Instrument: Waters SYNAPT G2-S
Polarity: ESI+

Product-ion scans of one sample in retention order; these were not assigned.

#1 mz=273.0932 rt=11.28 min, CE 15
119.0612 [0.69]; 141.0679 [0.38]; 145.1179 [0.76]; 148.9469 [0.34]; 153.0285 [0.46]; 182.0933 [0.66]; 201.0621 [0.64]; 213.1153 [0.37]; 213.1397 [0.71]; 216.1400 [0.95]; 217.1371 [0.37]; 218.1172 [0.66]; 219.0548 [0.77]; 219.0603 [1.00]; 231.1343 [0.42]; 273.0955 [0.37]

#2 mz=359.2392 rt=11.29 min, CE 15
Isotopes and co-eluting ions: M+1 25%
104.9929 [0.03]; 119.0862 [0.03]; 158.0968 [0.06]; 210.2149 [0.05]; 246.2207 [0.05]; 249.1685 [0.05]; 257.9673 [0.06]; 276.9078 [0.03]; 295.1259 [0.03]; 313.1947 [0.05]; 318.7827 [0.03]; 341.0126 [0.04]; 348.2744 [0.03]; 354.7651 [0.05]; 359.2385 [1.00]

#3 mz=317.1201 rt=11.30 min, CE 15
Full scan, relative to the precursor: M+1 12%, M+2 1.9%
131.0840 [1.00]; 149.0931 [0.51]; 216.0627 [0.82]; 232.1110 [0.67]; 261.1092 [0.54]; 261.1448 [0.56]; 274.1061 [0.49]; 314.8121 [0.69]

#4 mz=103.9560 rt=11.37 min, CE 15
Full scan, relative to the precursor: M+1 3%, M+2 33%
103.0972 [1.00]

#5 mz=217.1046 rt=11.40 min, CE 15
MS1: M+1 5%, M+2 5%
108.0389 [0.52]; 119.9356 [0.54]; 120.9313 [0.80]; 122.0694 [0.35]; 123.1058 [0.38]; 136.0226 [0.23]; 144.8702 [0.25]; 147.9084 [0.35]; 154.0146 [0.38]; 155.1776 [1.00]; 157.8019 [0.60]; 158.0670 [0.26]; 160.0959 [0.26]; 161.9750 [0.23]; 162.1027 [0.48]; 162.2061 [0.48]; 165.0325 [0.32]; 172.7961 [0.23]; 173.1079 [0.29]; 184.0002 [0.46]; 187.0993 [0.22]; 198.0022 [0.34]; 203.1419 [0.43]; 207.2137 [0.23]; 210.0940 [0.38]; 212.9180 [0.22]; 213.7558 [0.25]; 217.1049 [0.55]

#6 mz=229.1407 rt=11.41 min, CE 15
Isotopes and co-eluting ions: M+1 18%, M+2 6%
127.8980 [0.23]; 132.0710 [0.40]; 147.0999 [0.28]; 157.1553 [0.66]; 163.2125 [0.35]; 173.0822 [0.45]; 174.1247 [0.24]; 175.1270 [0.28]; 176.1161 [0.22]; 197.0927 [0.28]; 201.0447 [0.29]; 201.1408 [0.30]; 213.0945 [0.23]; 216.1052 [0.31]; 229.1375 [0.37]; 229.1446 [1.00]

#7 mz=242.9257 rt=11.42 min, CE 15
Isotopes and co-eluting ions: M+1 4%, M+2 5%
104.0478 [0.60]; 119.0597 [0.35]; 124.0854 [0.46]; 132.0837 [0.77]; 135.0934 [0.42]; 147.0936 [1.00]; 159.0992 [0.65]; 162.1030 [0.51]; 162.1143 [0.47]; 166.0654 [0.49]; 199.1391 [0.67]; 216.9901 [0.60]; 233.2396 [0.88]

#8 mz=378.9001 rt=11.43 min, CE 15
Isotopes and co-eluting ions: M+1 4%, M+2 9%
170.9631 [0.62]; 225.1450 [0.59]; 275.2628 [0.49]; 296.1158 [0.59]; 296.1601 [1.00]; 306.1318 [0.38]

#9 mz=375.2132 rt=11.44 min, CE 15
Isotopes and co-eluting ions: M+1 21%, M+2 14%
122.9244 [0.54]; 145.1013 [1.00]; 174.9351 [0.73]; 181.0563 [0.64]; 191.1157 [0.67]; 232.1132 [0.79]; 320.1914 [0.79]; 375.2141 [0.48]

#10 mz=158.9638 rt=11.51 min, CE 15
105.0548 [0.31]; 118.0641 [0.61]; 121.0730 [0.53]; 130.0653 [1.00]; 143.0738 [0.42]; 145.0727 [0.31]; 146.0823 [0.47]

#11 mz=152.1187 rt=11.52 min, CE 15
111.0542 [0.39]; 111.0933 [0.73]; 123.0586 [0.82]; 135.0916 [0.44]; 136.0897 [0.53]; 137.0689 [0.33]; 150.0495 [0.33]; 152.1174 [1.00]

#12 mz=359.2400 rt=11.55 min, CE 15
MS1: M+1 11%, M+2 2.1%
133.1785 [0.05]; 138.0251 [0.03]; 143.1771 [0.03]; 164.0298 [0.03]; 207.0981 [0.03]; 237.1424 [0.03]; 243.1162 [0.03]; 246.1468 [0.03]; 261.1817 [0.05]; 263.0450 [0.04]; 268.2981 [0.03]; 269.3032 [0.03]; 309.9821 [0.06]; 313.2010 [0.03]; 320.8333 [0.03]; 324.0185 [0.06]; 325.8518 [0.07]; 330.3409 [0.06]; 331.3944 [0.04]; 342.3105 [0.04]; 359.2402 [1.00]
